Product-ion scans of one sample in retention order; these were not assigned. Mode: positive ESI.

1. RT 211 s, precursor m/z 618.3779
88.0748: 4
88.1128: 22
119.0843: 4
119.0952: 1
353.0795: 2
397.2188: 8
411.1891: 2
500.1650: 3
531.2548: 8
531.2824: 12
559.1837: 1
573.2979: 1
573.3232: 1
577.1755: 3
618.3705: 100

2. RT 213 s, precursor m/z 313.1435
65.0416: 2
91.0544: 67
121.0254: 6
149.0234: 100
205.0840: 26
239.0715: 1
269.0388: 3
313.1418: 51

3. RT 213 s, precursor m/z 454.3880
100.1125: 2
137.1241: 1
171.0068: 1
189.0118: 3
262.9777: 2
301.1371: 5
301.1538: 3
401.3456: 15
413.2665: 100
419.3808: 7
436.2715: 2
437.3216: 4
437.3511: 4
454.3917: 4

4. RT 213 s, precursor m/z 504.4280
59.0647: 4
88.1139: 2
100.1171: 2
119.0829: 1
133.0668: 2
164.0812: 4
165.0901: 6
185.1335: 2
203.1476: 2
205.1214: 1
261.9601: 2
324.2467: 1
337.2232: 1
353.2152: 2
383.2451: 3
428.3662: 100
446.3761: 44
469.3087: 2
469.3576: 2
487.2635: 3
487.2977: 2
504.4269: 48

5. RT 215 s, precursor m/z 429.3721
88.1131: 47
89.1132: 20
100.1095: 7
100.1175: 7
101.1140: 5
101.1211: 2
137.1012: 14
165.0917: 83
179.1046: 3
309.0512: 26
309.1701: 13
341.0129: 9
368.9888: 9
394.3801: 15
412.3895: 35
429.3676: 100

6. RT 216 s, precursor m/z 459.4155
59.0644: 31
339.0804: 3
441.2961: 12
459.4182: 100

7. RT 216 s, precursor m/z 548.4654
100.1134: 3
100.1223: 2
102.1313: 1
119.0863: 27
133.0601: 3
133.0689: 5
157.0992: 4
251.2004: 5
263.1382: 2
279.2299: 14
397.1921: 3
397.2090: 3
411.1865: 11
465.2829: 2
489.2548: 2
513.4196: 9
531.2763: 100
531.4528: 25
548.4608: 31

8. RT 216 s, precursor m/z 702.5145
133.0666: 3
149.0273: 1
177.0904: 12
177.1149: 2
184.0714: 5
503.2782: 3
517.2916: 3
603.3171: 3
617.3617: 7
617.4095: 2
639.4429: 3
640.4086: 2
642.3559: 6
657.2969: 3
685.2982: 1
702.5138: 100

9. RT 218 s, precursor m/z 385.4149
59.0622: 6
59.0691: 6
69.0725: 2
74.0990: 7
88.0761: 26
88.1132: 100
100.1143: 10
109.1023: 4
133.1047: 4
173.0746: 2
173.0932: 5
198.0432: 5
220.9738: 1
297.2213: 1
298.3053: 9
312.1886: 8
324.3321: 6
350.3477: 5
367.3269: 2
368.3542: 8
385.4097: 22

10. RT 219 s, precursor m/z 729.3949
59.0632: 11
184.0731: 6
549.3080: 5
609.1653: 2
616.1724: 5
625.3621: 5
669.2773: 5
685.2755: 4
685.4010: 1
729.3940: 100

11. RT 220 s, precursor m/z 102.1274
57.0736: 1
58.0677: 10
59.9036: 2
60.0477: 74
60.0839: 18
61.0673: 1
72.0821: 3
74.0996: 6
84.0836: 1
102.1295: 100

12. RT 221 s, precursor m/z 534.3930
88.0761: 47
88.1109: 24
88.1196: 17
100.1156: 19
144.1566: 11
267.0034: 8
397.0404: 10
397.0587: 5
411.0880: 5
439.1168: 15
439.1316: 20
517.2260: 16
534.3913: 100

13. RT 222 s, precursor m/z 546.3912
55.0570: 1
83.0906: 3
99.0427: 4
100.1123: 47
184.0801: 1
418.1723: 2
487.2860: 14
529.2910: 7
546.3893: 100

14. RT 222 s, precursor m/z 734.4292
100.1136: 6
184.0763: 1
219.1746: 2
361.0913: 1
467.1558: 1
523.1985: 2
579.2584: 4
616.1776: 10
635.3273: 20
638.1589: 1
674.1856: 2
674.2363: 3
734.4326: 100

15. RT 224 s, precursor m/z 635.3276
59.0622: 1
163.1095: 3
193.0381: 1
215.1423: 1
219.1763: 4
223.0574: 1
241.1956: 2
250.1753: 1
271.2047: 4
279.1152: 2
305.0338: 1
335.1785: 1
361.0845: 2
361.0980: 1
411.0777: 1
417.1566: 1
467.1391: 11
523.2046: 15
557.1426: 1
575.3168: 1
575.3434: 1
579.2623: 22
618.1862: 3
635.3257: 100

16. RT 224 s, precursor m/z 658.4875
59.0633: 1
83.0876: 1
100.1127: 9
133.0651: 3
147.1147: 1
177.0893: 25
227.1970: 1
317.1776: 1
318.1785: 1
397.2043: 1
421.2729: 1
459.2505: 4
459.2814: 1
473.2719: 3
554.2214: 1
554.2945: 3
559.2990: 3
559.3171: 4
559.3271: 1
597.4167: 2
598.4200: 20
623.1317: 1
641.4340: 2
656.3848: 2
658.4879: 100

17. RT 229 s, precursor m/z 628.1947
73.0489: 2
147.0663: 1
149.0442: 2
207.0326: 7
221.0842: 1
223.0642: 25
241.0742: 3
266.9980: 20
281.0509: 20
297.0831: 7
341.0179: 18
355.0703: 93
371.1022: 100
389.1113: 2
429.0889: 15
445.1191: 28
593.1595: 8
611.1705: 6
628.1954: 64

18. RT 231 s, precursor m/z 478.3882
88.0771: 23
88.1132: 100
149.0234: 1
165.0311: 2
183.0402: 3
229.0025: 5
230.0047: 1
391.2945: 1
417.1602: 2
418.1677: 5
418.1963: 1
435.1686: 3
436.1711: 9
461.1689: 1
461.3326: 1
478.3853: 96

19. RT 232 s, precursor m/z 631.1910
223.0662: 13
224.0656: 14
225.0634: 9
267.0026: 9
268.9960: 10
269.9989: 6
281.0485: 8
282.0558: 11
299.0798: 7
343.0157: 8
344.0152: 6
355.0715: 17
356.0722: 38
357.0669: 37
358.0698: 33
371.1014: 19
372.1048: 35
373.1012: 42
374.1002: 50
430.0927: 6
431.0897: 6
432.0897: 8
446.1226: 9
447.1144: 8
448.1241: 21
596.1533: 9
614.1728: 12
631.1935: 100

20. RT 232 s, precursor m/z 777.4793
163.1114: 6
179.1101: 6
217.1640: 6
219.1739: 31
524.2596: 6
524.2814: 6
524.3077: 4
592.2822: 6
613.1847: 7
616.1814: 15
617.1828: 17
617.2014: 12
618.1631: 5
618.1879: 15
619.4033: 5
648.3269: 35
648.3689: 6
695.3800: 16
704.3845: 34
717.3554: 5
717.3857: 11
717.4251: 7
717.4661: 7
732.3928: 11
745.5085: 5
759.4994: 15
759.5511: 14
777.4894: 100

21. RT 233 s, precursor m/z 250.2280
84.0825: 2
100.1133: 8
108.0810: 2
123.0780: 4
124.0879: 26
125.1047: 3
134.1012: 1
148.9441: 1
149.0720: 3
165.1186: 2
165.1367: 2
166.0576: 3
166.0922: 3
166.1322: 46
167.1137: 2
167.1507: 9
171.1320: 2
204.1303: 3
208.1068: 4
208.1478: 2
208.1798: 56
215.1241: 4
222.2025: 1
232.1687: 1
233.1256: 2
233.1817: 3
233.2093: 8
250.2276: 100

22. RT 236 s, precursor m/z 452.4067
59.0645: 5
60.0640: 3
83.0879: 3
100.1128: 4
103.0368: 2
133.0815: 2
135.1141: 3
156.1427: 4
163.1391: 2
174.1484: 8
185.1184: 3
239.1470: 17
249.2547: 2
277.2308: 2
293.2577: 2
305.2484: 4
315.2714: 2
333.2807: 4
337.2700: 3
351.1345: 2
353.2217: 5
392.2847: 3
393.2848: 2
399.3656: 13
417.3754: 100
435.2447: 2
435.3250: 5
435.3828: 70

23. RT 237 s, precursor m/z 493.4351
59.0631: 9
100.1113: 21
101.1120: 12
102.1288: 100
103.0881: 8
103.1316: 28
125.0016: 2
149.0207: 6
167.0337: 4
210.1755: 5
251.0438: 3
252.0647: 5
307.1091: 9
308.1191: 4
321.0997: 3
335.1219: 4
363.1791: 3
364.1752: 8
370.0197: 3
410.2840: 11
412.0957: 3
420.2204: 2
420.2391: 10
433.1627: 12
434.2824: 3
475.2685: 4
476.3011: 17
476.3197: 8

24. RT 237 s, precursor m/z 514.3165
100.1123: 16
119.0800: 1
119.0842: 7
212.9403: 2
413.2627: 2
415.2116: 14
514.3178: 100

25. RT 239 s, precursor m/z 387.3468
59.0646: 10
67.0579: 13
85.0650: 49
100.1174: 3
156.0687: 2
173.1270: 30
215.1353: 10
215.1498: 5
267.2616: 20
304.1268: 6
327.0796: 60
328.1973: 6
339.3259: 18
369.3318: 100
370.1472: 7
370.1906: 13
387.3433: 68

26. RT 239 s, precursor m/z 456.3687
57.0711: 4
69.0722: 5
81.0708: 7
85.1000: 7
111.1237: 17
171.0634: 5
189.1641: 3
275.2685: 7
279.2272: 5
281.2386: 14
281.2513: 17
315.2994: 22
315.3127: 7
317.3305: 4
333.3179: 32
343.2971: 5
351.3153: 10
351.3307: 46
361.3101: 30
379.3219: 13
395.3648: 22
396.3106: 16
415.2732: 73
421.3803: 3
421.4035: 14
439.3387: 100
439.3612: 10
439.3811: 14

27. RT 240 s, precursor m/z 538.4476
83.0880: 11
88.0746: 17
88.1131: 17
100.1141: 100
133.0602: 21
207.0368: 9
223.0581: 27
281.0510: 40
386.2909: 64
404.3086: 36
503.2695: 53
503.4500: 53

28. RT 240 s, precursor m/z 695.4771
59.0629: 3
203.1428: 2
219.1731: 67
242.1053: 5
395.1832: 4
407.2633: 4
408.2594: 2
413.2811: 4
460.2864: 4
489.1640: 2
489.1921: 4
566.3185: 3
575.3323: 8
580.4794: 2
580.5351: 100
596.4893: 4
597.4255: 3
622.3851: 3
635.1809: 4
635.2811: 6
635.3585: 9
635.3926: 3
635.4269: 11
637.3962: 3
651.3593: 6
677.3602: 4
678.4514: 49
695.4738: 62

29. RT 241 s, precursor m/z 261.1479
54.9891: 7
98.9765: 100
99.9796: 64
140.0034: 39
141.0037: 44
141.0465: 6
149.0222: 20
158.9928: 25
159.0036: 8
159.0331: 87
160.0003: 28
160.0359: 30
200.0622: 41
201.0607: 41
220.0918: 14

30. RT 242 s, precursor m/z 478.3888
88.0762: 11
88.1133: 100
149.0244: 1
391.2850: 2
478.3847: 84

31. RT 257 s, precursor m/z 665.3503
59.0628: 2
88.1150: 4
91.0559: 1
101.1048: 1
119.0858: 16
133.0672: 14
181.1044: 2
235.1524: 6
237.1651: 32
279.1156: 3
279.1263: 3
307.1122: 9
369.2326: 1
411.1724: 11
411.1891: 4
429.2002: 9
441.1711: 1
441.1871: 6
531.2667: 8
545.2355: 2
545.2743: 5
545.2882: 2
565.4121: 3
566.4045: 8
603.4375: 2
605.2476: 3
605.4369: 2
665.3504: 100

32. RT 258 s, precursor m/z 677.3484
616.1792: 5
617.1808: 100
677.3452: 12

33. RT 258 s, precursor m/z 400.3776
57.0756: 3
58.0661: 1
58.0763: 1
71.0837: 1
74.1011: 2
83.0854: 1
88.0776: 13
88.1143: 33
98.1001: 3
100.1145: 3
116.1082: 8
134.1149: 1
143.0106: 1
165.0902: 2
183.1039: 2
199.0698: 1
271.1441: 1
271.1592: 2
300.1661: 1
300.1820: 1
311.2908: 1
325.3073: 5
325.3227: 8
351.3305: 3
383.1915: 3
383.2385: 1
383.2827: 1
400.3825: 100

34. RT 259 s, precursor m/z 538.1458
191.0001: 4
207.0318: 64
223.0611: 79
265.0255: 4
281.0496: 100
297.0808: 11
297.1050: 3
299.0603: 21
341.0026: 2
341.0261: 2
397.3661: 3
400.9819: 2
415.0294: 1
415.0495: 1
503.1133: 7
521.1171: 60
538.1489: 21

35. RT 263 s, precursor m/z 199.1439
57.9368: 1
74.0991: 1
98.9637: 4
98.9748: 19
115.0517: 10
116.9538: 9
134.9559: 4
138.9663: 4
138.9763: 4
157.0880: 4
157.1002: 25
157.9745: 79
199.1437: 100

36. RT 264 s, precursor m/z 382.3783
59.0622: 59
69.0713: 2
83.0871: 8
88.1143: 16
100.1104: 4
102.1282: 12
151.1503: 14
154.9331: 11
197.1364: 8
198.1583: 8
280.1581: 5
283.1700: 19
324.3270: 21
340.1411: 16
340.1737: 21
365.2887: 27
382.3738: 100

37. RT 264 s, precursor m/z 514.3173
100.1115: 10
413.2751: 4
497.2618: 4
497.2823: 2
514.3167: 100

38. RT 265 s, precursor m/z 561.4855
307.2617: 2
321.2701: 2
449.3524: 2
462.3643: 4
463.3755: 2
501.3269: 12
501.3562: 2
525.4689: 3
543.4472: 1
543.4774: 12
561.4905: 100

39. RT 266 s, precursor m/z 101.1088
54.0434: 1
55.0582: 13
56.0609: 24
59.0633: 31
59.0838: 2
60.0462: 2
83.0051: 1
83.0877: 4
84.0910: 24
101.1115: 100

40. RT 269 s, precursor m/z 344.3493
77.0382: 1
88.0769: 1
88.1132: 3
89.0607: 3
98.9852: 11
100.1126: 4
102.0927: 1
133.0858: 3
152.0578: 1
152.0646: 2
153.0640: 1
163.0796: 2
164.0733: 1
174.9888: 11
215.0258: 5
228.0955: 4
229.1031: 1
233.0422: 4
251.0047: 9
251.0473: 5
327.0096: 24
327.0771: 76
327.1974: 6
327.2162: 3
344.3495: 100

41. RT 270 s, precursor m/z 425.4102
59.0669: 5
84.0823: 3
88.0756: 61
88.1136: 100
101.1104: 4
172.9794: 5
239.1557: 5
240.1487: 3
324.1685: 1
325.2838: 5
326.2867: 2
407.3247: 4
408.3251: 4
425.4128: 50

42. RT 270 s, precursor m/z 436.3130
57.0733: 2
71.0903: 3
113.1326: 3
121.0289: 2
127.1480: 2
133.0992: 1
149.0241: 43
167.0367: 4
231.0062: 2
261.1522: 2
271.2078: 1
275.1609: 2
279.1187: 1
279.1595: 7
281.1125: 1
337.1814: 2
353.1408: 1
353.2022: 2
362.1043: 4
374.2686: 2
374.2904: 1
376.2916: 16
391.2837: 42
418.1528: 4
418.1721: 2
419.1659: 100
419.3173: 12

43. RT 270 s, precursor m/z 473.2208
117.0101: 2
129.0101: 1
147.0205: 12
147.1169: 4
159.0215: 2
165.0307: 5
210.9921: 4
215.0837: 1
225.0693: 1
229.0025: 5
305.0356: 5
361.0966: 13
387.1529: 1
417.1596: 100
473.2231: 46

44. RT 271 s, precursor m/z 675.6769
124.9975: 3
184.0733: 100
185.0757: 34
186.0778: 16
321.3114: 4
338.3427: 42
615.4209: 2
616.1879: 5
657.5146: 2
675.6766: 21

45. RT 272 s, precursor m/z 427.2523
57.0688: 1
83.0876: 1
88.1153: 1
100.1111: 2
101.1089: 1
164.9870: 13
176.9769: 1
179.0028: 32
194.9935: 2
247.0655: 13
261.0749: 9
329.1357: 3
340.3686: 2
427.2541: 100

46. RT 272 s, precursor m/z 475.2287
147.0194: 7
147.1174: 3
148.0247: 4
149.0237: 2
159.0213: 1
165.0309: 2
166.0341: 2
167.0373: 1
210.9951: 1
223.0534: 1
229.0000: 2
230.0067: 1
231.0063: 2
271.2030: 1
279.1145: 2
305.0319: 2
306.0374: 2
307.0330: 2
333.0960: 2
335.1744: 3
361.0948: 2
362.0975: 5
363.1008: 7
389.1513: 1
417.1588: 9
418.1604: 33
419.1655: 100
475.2267: 61

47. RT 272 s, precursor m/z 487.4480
59.0636: 48
88.1117: 7
89.1131: 4
97.0772: 5
107.0875: 4
131.0905: 1
145.0988: 3
319.1408: 7
349.2717: 9
375.1776: 7
400.2492: 5
427.2464: 18
431.1591: 18
469.3653: 49
487.4492: 100

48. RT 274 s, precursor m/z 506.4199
88.0773: 16
88.1132: 74
147.0197: 2
223.0462: 3
239.2368: 3
279.1117: 7
280.1187: 1
321.0315: 24
335.1783: 12
336.1749: 2
377.0948: 63
418.1603: 5
431.7894: 3
433.1554: 37
489.2206: 74
506.4246: 100

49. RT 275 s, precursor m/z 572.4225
100.1135: 12
205.0436: 1
215.1366: 2
271.2099: 2
279.1142: 4
305.0321: 1
305.1301: 3
335.1755: 8
361.0862: 1
361.1033: 4
361.1912: 6
417.1610: 39
417.2586: 10
451.3662: 1
473.2251: 7
473.3204: 20
519.4711: 1
572.4249: 100

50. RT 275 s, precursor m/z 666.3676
223.0506: 1
271.2043: 1
279.1145: 2
335.1776: 2
433.1584: 3
453.1242: 3
509.1858: 12
565.2498: 7
621.3124: 96
666.3709: 100

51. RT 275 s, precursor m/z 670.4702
105.0728: 1
119.0857: 5
129.0524: 1
239.2364: 2
239.2538: 1
367.2963: 3
385.2944: 11
487.3406: 7
503.3338: 1
505.3408: 2
505.3567: 10
624.3287: 1
625.3261: 7
625.4088: 16
629.3336: 2
653.4498: 1
668.3370: 2
670.4655: 100

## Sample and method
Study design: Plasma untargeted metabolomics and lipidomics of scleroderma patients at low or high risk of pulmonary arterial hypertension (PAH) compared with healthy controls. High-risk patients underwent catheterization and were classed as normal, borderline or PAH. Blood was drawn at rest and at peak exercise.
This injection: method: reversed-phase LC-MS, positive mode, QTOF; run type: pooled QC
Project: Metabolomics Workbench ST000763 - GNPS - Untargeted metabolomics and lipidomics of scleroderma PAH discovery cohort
